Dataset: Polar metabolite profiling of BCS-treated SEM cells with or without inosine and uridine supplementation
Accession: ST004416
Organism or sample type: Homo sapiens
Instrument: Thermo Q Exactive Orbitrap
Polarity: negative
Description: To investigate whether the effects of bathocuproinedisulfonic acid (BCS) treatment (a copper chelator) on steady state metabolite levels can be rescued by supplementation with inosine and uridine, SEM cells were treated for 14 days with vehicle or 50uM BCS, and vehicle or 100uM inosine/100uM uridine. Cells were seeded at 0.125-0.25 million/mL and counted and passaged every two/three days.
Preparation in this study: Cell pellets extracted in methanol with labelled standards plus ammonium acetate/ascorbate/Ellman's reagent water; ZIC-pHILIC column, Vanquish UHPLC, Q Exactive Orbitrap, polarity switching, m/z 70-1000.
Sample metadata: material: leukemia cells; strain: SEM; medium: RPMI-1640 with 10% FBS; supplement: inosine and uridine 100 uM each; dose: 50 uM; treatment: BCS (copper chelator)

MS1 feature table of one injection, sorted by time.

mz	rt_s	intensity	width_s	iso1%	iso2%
180.977	778	4.6e4	11	-	-
224.907	778	3.7e4	16	-	-
367.052	779	5.2e5	70	-	-
394.938	779	7.0e4	31	-	-
142.016	779	6.9e4	31	-	-
220.937	779	3.6e4	13	-	-
128.984	779	3.2e4	11	-	-
92.027	779	3.1e4	12	-	-
99.009	780	7.1e5	282	-	-
319.031	780	4.3e5	28	-	-
521.059	780	2.4e5	35	21	-
197.979	780	4.0e4	66	-	-
204.016	780	3.2e4	7	-	-
398.957	780	3.2e4	12	-	-
497.078	780	3.1e4	12	-	-
127.042	780	2.8e4	7	-	-
210.993	782	5.3e4	17	-	-
159.067	782	4.2e4	41	-	-
334.998	782	4.0e4	16	-	-
359.024	782	3.9e4	23	-	-
194.047	782	3.3e4	22	-	-
111.030	782	3.3e4	17	-	-
174.956	782	3.0e4	8	-	-
160.026	783	5.2e4	25	-	-
281.249	783	3.4e4	11	-	-
154.961	783	3.2e4	10	-	-
251.962	783	3.2e4	10	-	-
217.977	783	3.0e4	47	-	-
323.062	783	3.0e4	10	-	-
100.004	784	3.7e4	116	-	-
174.938	784	3.3e4	32	-	-
129.021	785	1.7e6	11	-	-
110.026	785	4.5e5	186	-	-
381.031	785	5.9e4	43	-	-
394.944	785	5.5e4	25	-	-
441.015	785	4.1e4	16	-	-
391.052	785	3.6e4	13	-	-
265.148	785	3.3e4	8	-	-
345.058	786	8.8e5	16	13	5
146.047	786	7.8e4	55	-	-
343.031	786	5.3e4	32	-	-
523.074	786	4.7e4	14	-	-
537.054	786	4.6e4	36	-	-
358.018	786	3.9e4	12	-	-
363.021	786	3.5e4	24	-	-
245.039	786	2.9e4	17	-	-
240.052	788	4.5e5	13	12	-
342.044	788	4.3e5	12	11	14
373.041	788	2.0e5	16	-	-
216.052	788	1.8e5	16	-	-
364.026	788	1.2e5	13	-	-
424.036	788	7.4e4	11	-	-
461.993	788	5.7e4	16	-	-
663.115	788	4.9e4	6	-	-
277.020	788	4.5e4	19	-	-
318.047	788	4.4e4	43	-	-
196.062	788	3.8e4	11	-	-
243.051	788	3.7e4	13	-	-
100.012	788	3.2e4	5	-	-
221.082	788	3.1e4	10	-	-
418.030	789	1.8e5	13	20	-
440.011	789	1.1e5	12	-	-
284.041	789	7.1e4	22	-	-
502.013	789	5.5e4	14	-	-
467.067	789	5.4e4	29	-	-
505.064	789	5.3e4	18	-	-
367.040	789	4.6e4	14	-	-
237.004	789	3.9e4	71	-	-
226.182	789	3.1e4	29	-	-
159.529	790	1.9e5	12	-	-
277.943	790	1.3e5	58	-	-
209.010	790	1.1e5	14	-	-
179.000	790	8.6e4	23	-	-
368.055	790	8.1e4	54	-	-
425.038	790	6.0e4	19	-	-
172.063	790	5.8e4	12	-	-
331.844	790	5.4e4	28	-	-
389.985	790	4.6e4	116	-	-
355.052	790	4.0e4	13	-	-
386.008	790	4.0e4	13	-	-
243.015	790	3.6e4	6	-	-
153.008	790	3.3e4	10	-	-
169.989	790	3.3e4	35	-	-
186.005	790	2.9e4	13	-	-
435.078	791	2.6e5	43	-	-
257.030	791	2.3e5	22	-	-
570.998	791	9.8e4	63	-	-
335.062	791	6.8e4	14	-	-
239.020	791	6.2e4	31	-	-
113.037	791	4.8e4	37	-	-
261.061	791	4.6e4	88	-	-
375.057	791	4.1e4	24	-	-
374.044	791	3.8e4	17	-	-
183.031	791	3.1e4	14	-	-
241.218	791	2.7e4	11	-	-
419.047	792	4.1e5	19	22	-
557.081	792	3.8e4	14	-	-
90.971	792	2.9e4	6	-	-
169.027	792	2.6e4	19	-	-
129.021	794	1.6e6	6	-	-
372.971	794	1.2e5	122	-	-
329.846	794	6.2e4	20	-	-
533.078	794	6.2e4	22	-	-
215.020	794	5.7e4	75	-	-
635.093	794	5.4e4	11	-	-
245.039	794	3.5e4	27	-	-
143.036	794	3.4e4	25	-	-
467.048	794	3.4e4	8	-	-
231.948	795	1.0e6	22	10	34
187.959	795	1.6e5	22	-	-
189.956	795	5.8e4	19	-	-
715.944	795	3.8e4	8	-	-
293.997	795	3.2e4	72	-	-
185.083	795	3.1e4	36	-	-
92.027	795	3.0e4	12	-	-
341.073	795	2.9e4	8	-	-
522.986	795	2.6e4	6	-	-
321.046	796	1.7e5	30	-	-
185.119	796	3.1e4	148	-	-
194.941	796	3.0e4	8	-	-
218.945	796	2.9e4	8	-	-
424.054	797	3.7e4	16	-	-
305.015	797	3.2e4	19	-	-
220.147	797	2.8e4	16	-	-
123.021	797	2.7e4	18	-	-
275.041	798	8.6e5	22	13	-
436.081	798	5.6e4	46	-	-
184.026	798	3.6e4	14	-	-
228.014	798	2.9e4	14	-	-
129.021	800	1.7e6	24	-	-
87.009	800	5.2e5	54	-	-
437.057	800	3.9e4	31	-	-
346.042	800	3.7e4	21	-	-
130.089	800	3.5e4	35	-	-
544.953	800	2.7e4	8	-	-
80.965	801	8.9e5	10	-	-
227.020	801	2.2e5	19	-	-
126.987	801	4.6e4	79	-	-
174.956	801	4.3e4	16	-	-
229.987	801	4.1e4	79	-	-
166.045	801	4.1e4	23	-	-
308.026	801	3.1e4	10	-	-
167.995	801	3.1e4	12	-	-
270.939	801	2.4e4	8	-	-
112.990	802	2.9e5	56	-	-
273.061	802	7.9e4	22	-	-
263.475	802	4.4e4	49	-	-
403.052	802	4.3e4	85	-	-
334.998	802	3.3e4	17	-	-
194.988	802	3.2e4	12	-	-
244.906	802	3.0e4	7	-	-
197.010	803	1.5e5	23	-	-
431.047	803	7.7e4	25	-	-
291.072	803	6.4e4	13	-	-
145.100	803	6.1e4	25	-	-
253.002	803	3.8e4	11	-	-
398.017	803	3.7e4	10	-	-
121.001	803	3.0e4	10	-	-
134.917	803	2.8e4	6	-	-
274.057	804	3.4e4	21	-	-
206.031	804	2.9e4	18	-	-
210.973	806	8.4e4	114	-	-
480.071	806	3.8e4	23	-	-
153.114	807	1.6e5	23	-	-
359.026	807	1.2e5	18	-	-
197.997	807	3.6e4	96	-	-
516.966	807	3.5e4	15	-	-
269.212	807	2.7e4	11	-	-
421.062	807	2.4e4	15	-	-
241.218	808	3.5e4	50	-	-
329.015	808	3.4e4	13	-	-
171.001	808	3.0e4	13	-	-
331.031	809	3.7e5	96	16	-
393.031	809	9.7e4	15	-	-
282.993	809	4.0e4	115	-	-
365.009	809	3.6e4	73	-	-
174.964	809	3.4e4	16	-	-
183.000	809	2.6e4	17	-	-
151.041	809	2.3e4	11	-	-
411.963	809	2.2e4	7	-	-
385.042	810	5.0e4	48	-	-
314.006	810	3.7e4	37	-	-
128.012	810	3.3e4	27	-	-
281.015	810	3.3e4	24	-	-
272.883	810	3.0e4	17	-	-
395.000	810	3.0e4	21	-	-
188.021	810	2.8e4	6	-	-
251.962	810	2.7e4	10	-	-
312.008	812	1.1e5	255	-	-
394.938	812	6.4e4	13	-	-
377.036	812	4.3e4	71	-	-
391.052	812	3.1e4	24	-	-
215.014	812	2.4e4	13	-	-
164.985	812	2.4e4	11	-	-
148.035	813	9.4e4	147	-	-
311.004	813	3.5e4	22	-	-
260.873	814	3.0e4	11	-	-
216.993	814	2.9e4	17	-	-
221.082	814	2.9e4	37	-	-
111.030	814	2.3e4	18	-	-
